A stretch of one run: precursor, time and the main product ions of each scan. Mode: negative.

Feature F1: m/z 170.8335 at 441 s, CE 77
50.058 1
68.089 1
170.834 100

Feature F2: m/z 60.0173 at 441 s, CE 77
60.017 100

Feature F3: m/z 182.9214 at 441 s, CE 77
59.014 17
83.025 100
114.921 9
182.922 24

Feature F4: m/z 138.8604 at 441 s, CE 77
91.467 4
138.860 100

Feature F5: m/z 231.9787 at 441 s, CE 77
59.014 100
95.889 10
132.868 34
134.866 39
136.958 11

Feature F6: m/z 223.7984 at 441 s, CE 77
123.902 100
125.900 94
223.799 35

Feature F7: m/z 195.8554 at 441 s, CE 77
45.994 3
61.988 100
195.854 4

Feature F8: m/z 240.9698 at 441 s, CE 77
59.014 100

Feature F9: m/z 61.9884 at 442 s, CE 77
45.994 8
61.988 100

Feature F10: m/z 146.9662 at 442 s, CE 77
61.988 100

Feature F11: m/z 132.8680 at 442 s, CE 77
132.834 1
132.841 1
132.847 1
132.868 100
132.890 1
132.894 1
132.909 1

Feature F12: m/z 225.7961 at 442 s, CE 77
123.902 26
125.900 100
127.897 26
225.796 21

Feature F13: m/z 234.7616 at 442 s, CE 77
59.014 26
132.868 17
134.866 100
136.863 48
234.761 11

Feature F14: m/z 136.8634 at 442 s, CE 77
136.863 100
136.891 1

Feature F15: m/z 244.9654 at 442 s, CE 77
59.014 100
71.337 3
146.909 6

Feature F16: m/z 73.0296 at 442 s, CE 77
40.330 8
73.030 100

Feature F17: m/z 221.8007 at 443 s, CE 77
123.902 100
221.801 17

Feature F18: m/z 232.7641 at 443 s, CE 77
59.014 6
132.868 72
134.866 100
232.763 8

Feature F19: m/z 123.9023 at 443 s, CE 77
41.015 1
114.792 1
123.902 100

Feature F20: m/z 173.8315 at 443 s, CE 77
71.370 11
92.475 12
117.736 15
136.863 26
166.265 17
173.832 100

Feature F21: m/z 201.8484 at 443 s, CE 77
45.993 4
61.988 100
82.025 3
123.902 14

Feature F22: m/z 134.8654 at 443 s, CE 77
134.838 1
134.866 100
134.887 1
134.893 1
134.909 1

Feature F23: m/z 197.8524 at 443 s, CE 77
45.994 4
61.988 100

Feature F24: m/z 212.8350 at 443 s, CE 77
76.953 6
114.937 100
123.902 30
212.836 14

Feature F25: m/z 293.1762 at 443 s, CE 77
90.123 12
220.147 50
221.155 100
236.107 67
265.282 14

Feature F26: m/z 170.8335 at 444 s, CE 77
76.045 1
95.131 1
141.061 1
170.834 100

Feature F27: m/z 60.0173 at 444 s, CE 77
60.017 100

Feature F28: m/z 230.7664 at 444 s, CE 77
132.868 100
230.766 4

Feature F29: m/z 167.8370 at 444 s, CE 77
132.868 100
167.837 11

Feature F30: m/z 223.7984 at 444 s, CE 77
123.902 100
125.900 95
223.798 33

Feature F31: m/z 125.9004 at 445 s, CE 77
48.584 1
69.305 2
79.883 2
125.900 100

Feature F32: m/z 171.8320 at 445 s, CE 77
134.866 100
136.863 97
171.833 42

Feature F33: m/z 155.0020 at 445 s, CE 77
51.251 91
72.312 83
75.811 99
93.255 80
99.046 100

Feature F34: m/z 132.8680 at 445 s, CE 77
132.841 1
132.868 100

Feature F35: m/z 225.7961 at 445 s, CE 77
123.902 26
125.900 100
127.898 26
225.796 17

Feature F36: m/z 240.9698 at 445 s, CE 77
59.014 100

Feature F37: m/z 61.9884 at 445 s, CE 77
45.994 8
61.988 100

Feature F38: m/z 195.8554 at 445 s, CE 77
61.988 18
160.842 100

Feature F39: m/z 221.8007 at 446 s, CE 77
123.902 100
221.801 17

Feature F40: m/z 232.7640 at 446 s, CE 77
59.014 34
102.045 5
132.868 77
134.866 100
232.764 7

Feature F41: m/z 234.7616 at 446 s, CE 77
51.933 7
59.014 98
114.125 7
131.974 8
132.868 17
134.866 100
136.863 50
175.963 8

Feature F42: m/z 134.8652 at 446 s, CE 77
99.926 1
134.866 100

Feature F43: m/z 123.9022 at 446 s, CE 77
41.998 1
58.969 1
108.133 1
123.902 100

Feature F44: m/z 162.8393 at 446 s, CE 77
50.901 5
51.775 4
61.988 6
67.776 4
98.684 4
110.677 4
162.840 100

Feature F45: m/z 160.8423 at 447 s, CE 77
42.916 4
51.165 4
62.909 4
81.484 4
94.431 4
160.842 100

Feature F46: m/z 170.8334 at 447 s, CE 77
86.098 1
164.964 1
170.834 100

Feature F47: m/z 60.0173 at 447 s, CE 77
60.017 100

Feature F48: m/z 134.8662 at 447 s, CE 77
99.926 1
134.866 100

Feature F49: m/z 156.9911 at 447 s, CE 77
59.014 100
112.923 17
153.127 4

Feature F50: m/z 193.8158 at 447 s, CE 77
61.988 5
147.862 5
158.847 100
180.061 3
193.816 31

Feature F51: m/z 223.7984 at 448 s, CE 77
123.902 100
125.900 92
223.798 34

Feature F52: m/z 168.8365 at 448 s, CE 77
113.211 1
168.837 100

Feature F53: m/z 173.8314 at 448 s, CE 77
55.464 7
71.222 7
136.863 100
138.861 30
173.831 68

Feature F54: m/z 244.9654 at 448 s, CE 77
50.945 4
59.014 100
120.017 4
233.137 4

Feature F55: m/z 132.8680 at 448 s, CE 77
132.868 100
132.895 1

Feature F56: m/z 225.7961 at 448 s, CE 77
123.902 25
125.900 100
127.897 24
225.796 20

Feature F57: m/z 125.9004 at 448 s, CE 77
59.899 1
125.900 100

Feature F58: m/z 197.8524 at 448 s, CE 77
61.988 5
160.842 37
162.839 100

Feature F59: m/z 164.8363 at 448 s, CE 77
40.492 11
47.537 9
56.970 10
62.555 9
72.109 10
86.764 12
100.423 11
110.337 12
113.288 12
129.685 10
164.837 100

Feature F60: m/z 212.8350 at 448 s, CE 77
55.626 5
57.833 6
63.406 5
69.568 5
103.584 6
114.936 100
123.902 39
212.835 14

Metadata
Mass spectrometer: Thermo Orbitrap Exploris 240
Run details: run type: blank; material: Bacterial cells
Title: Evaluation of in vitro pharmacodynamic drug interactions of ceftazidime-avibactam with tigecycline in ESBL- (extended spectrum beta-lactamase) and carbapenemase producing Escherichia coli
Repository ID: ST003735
